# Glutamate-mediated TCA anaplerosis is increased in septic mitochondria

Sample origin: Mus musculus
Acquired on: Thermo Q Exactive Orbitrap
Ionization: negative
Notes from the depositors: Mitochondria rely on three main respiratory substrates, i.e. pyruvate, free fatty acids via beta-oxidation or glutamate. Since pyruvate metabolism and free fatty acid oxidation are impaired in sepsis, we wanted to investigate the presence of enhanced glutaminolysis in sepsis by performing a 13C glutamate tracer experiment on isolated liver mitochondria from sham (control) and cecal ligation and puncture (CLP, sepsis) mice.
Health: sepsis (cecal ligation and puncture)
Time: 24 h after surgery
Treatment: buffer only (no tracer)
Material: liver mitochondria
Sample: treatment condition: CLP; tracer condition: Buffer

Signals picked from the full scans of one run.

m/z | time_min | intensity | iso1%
72.945 | 32.92 | 3.6e5 | -
1029.791 | 32.92 | 3.3e5 | 63
773.593 | 32.93 | 1.4e6 | 55
363.211 | 32.93 | 1.4e6 | 23
673.524 | 32.93 | 1.2e6 | 45
325.276 | 32.93 | 6.3e5 | 20
328.227 | 32.93 | 6.2e5 | -
81.810 | 32.93 | 6.0e5 | -
491.241 | 32.93 | 4.9e5 | 31
229.197 | 32.93 | 2.4e5 | -
464.316 | 32.93 | 1.9e5 | -
72.944 | 32.93 | 1.8e5 | -
110.976 | 32.94 | 3.2e6 | -
395.222 | 32.94 | 3.4e5 | -
283.240 | 32.94 | 2.3e5 | -
509.327 | 32.94 | 1.8e5 | -
381.206 | 32.95 | 1.8e5 | -
327.225 | 32.96 | 1.7e6 | 13
868.604 | 32.96 | 4.7e5 | -
301.218 | 32.96 | 4.3e5 | 26
394.334 | 32.96 | 2.1e5 | -
425.232 | 32.96 | 2.1e5 | -
762.507 | 32.96 | 2.0e5 | 44
767.542 | 32.97 | 2.4e5 | -
698.513 | 32.97 | 1.9e5 | -
343.229 | 32.98 | 1.9e5 | -
800.579 | 33.01 | 2.7e5 | -
357.281 | 33.02 | 2.7e5 | -
455.387 | 33.02 | 1.9e5 | -
487.413 | 33.03 | 4.5e5 | -
323.221 | 33.03 | 4.4e5 | 22
526.461 | 33.03 | 2.3e5 | -
721.501 | 33.03 | 2.0e5 | -
845.586 | 33.04 | 2.5e5 | -
346.287 | 33.04 | 2.4e5 | -
839.561 | 33.05 | 2.7e5 | -
815.562 | 33.06 | 2.2e5 | -
507.382 | 33.07 | 2.2e5 | -
205.160 | 33.08 | 1.8e6 | -
297.281 | 33.08 | 5.5e5 | 23
